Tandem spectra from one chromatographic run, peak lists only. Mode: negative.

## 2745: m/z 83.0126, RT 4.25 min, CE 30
55.018/744 | 71.013/37 | 83.013/999

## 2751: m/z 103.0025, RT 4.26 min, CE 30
59.013/999 | 103.003/55

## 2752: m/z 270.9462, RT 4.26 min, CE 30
78.918/999 | 270.946/23

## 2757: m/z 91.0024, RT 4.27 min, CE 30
53.553/822 | 53.686/814 | 55.403/941 | 72.481/999

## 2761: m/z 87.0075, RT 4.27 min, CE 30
53.214/27 | 59.013/35 | 72.992/63 | 74.745/31 | 82.843/26 | 87.007/999

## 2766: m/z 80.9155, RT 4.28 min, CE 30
80.916/999

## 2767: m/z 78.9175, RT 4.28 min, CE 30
78.918/999

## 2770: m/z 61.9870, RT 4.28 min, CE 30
61.987/999

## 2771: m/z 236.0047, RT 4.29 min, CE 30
61.987/999 | 142.998/98

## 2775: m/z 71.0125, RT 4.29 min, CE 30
53.002/111 | 68.997/36 | 71.013/999

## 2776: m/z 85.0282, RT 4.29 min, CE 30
52.779/65 | 55.018/999 | 57.033/675 | 69.655/59 | 80.828/71 | 85.028/417

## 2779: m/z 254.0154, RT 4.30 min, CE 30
61.987/999

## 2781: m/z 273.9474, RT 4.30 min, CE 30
80.916/999 | 273.947/25

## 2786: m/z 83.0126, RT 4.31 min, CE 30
55.018/861 | 71.012/65 | 83.013/999

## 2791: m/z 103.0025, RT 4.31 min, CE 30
59.013/999 | 103.003/54

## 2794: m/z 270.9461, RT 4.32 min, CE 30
78.918/999 | 270.947/23

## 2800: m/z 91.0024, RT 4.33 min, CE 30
54.935/895 | 55.915/776 | 56.960/923 | 58.084/818 | 61.004/798 | 62.900/753 | 64.076/685 | 65.945/846 | 65.989/890 | 69.057/797 | 69.960/691 | 74.018/999 | 74.898/836 | 74.933/818 | 81.954/879 | 84.926/852 | 86.070/939

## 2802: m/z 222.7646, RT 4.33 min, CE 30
78.918/32 | 80.916/18 | 129.018/16 | 159.029/8 | 208.038/14 | 222.765/999

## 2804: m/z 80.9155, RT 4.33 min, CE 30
80.916/999

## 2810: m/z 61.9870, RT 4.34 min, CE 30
61.987/999

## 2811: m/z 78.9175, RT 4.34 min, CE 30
78.918/999

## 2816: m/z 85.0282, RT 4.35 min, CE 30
50.063/68 | 55.018/999 | 57.033/573 | 85.028/378

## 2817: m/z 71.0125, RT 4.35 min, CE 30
53.002/112 | 68.997/36 | 71.013/999

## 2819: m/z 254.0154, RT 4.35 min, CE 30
61.987/999

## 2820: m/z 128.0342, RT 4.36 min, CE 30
82.028/31 | 128.034/999

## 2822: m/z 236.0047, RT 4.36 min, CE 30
61.987/999 | 142.998/108

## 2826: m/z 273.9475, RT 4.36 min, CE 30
80.916/999 | 273.947/20

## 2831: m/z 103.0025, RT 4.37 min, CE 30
59.013/999 | 103.003/66

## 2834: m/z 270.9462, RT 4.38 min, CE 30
78.918/999

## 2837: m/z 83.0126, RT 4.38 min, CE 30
51.155/34 | 55.018/668 | 55.744/33 | 58.315/37 | 64.467/32 | 72.211/35 | 83.013/999

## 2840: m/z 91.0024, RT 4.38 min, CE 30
59.253/999 | 73.034/885 | 84.345/929

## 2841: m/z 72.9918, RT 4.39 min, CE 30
54.532/33 | 54.665/35 | 56.971/37 | 62.207/35 | 72.992/999

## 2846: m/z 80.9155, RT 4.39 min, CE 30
80.916/999

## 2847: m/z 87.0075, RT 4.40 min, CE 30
59.013/90 | 62.848/50 | 72.992/73 | 87.008/999

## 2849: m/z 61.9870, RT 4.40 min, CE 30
61.987/999

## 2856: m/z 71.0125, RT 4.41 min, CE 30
53.002/109 | 68.997/38 | 71.013/999

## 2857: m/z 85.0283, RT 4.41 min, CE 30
55.018/999 | 57.033/771 | 77.999/93 | 85.028/355

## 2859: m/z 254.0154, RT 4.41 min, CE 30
61.987/999

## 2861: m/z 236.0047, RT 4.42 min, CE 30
61.987/999 | 142.998/103

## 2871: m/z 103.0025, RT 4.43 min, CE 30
59.013/999 | 103.002/70

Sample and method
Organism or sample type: Arabidopsis thaliana
Mass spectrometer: Thermo Q Exactive HF hybrid Orbitrap
Method: HILIC amide, negative mode
Material: plant tissue
Project: Arabidopsis Nit1 knockout metabolomics
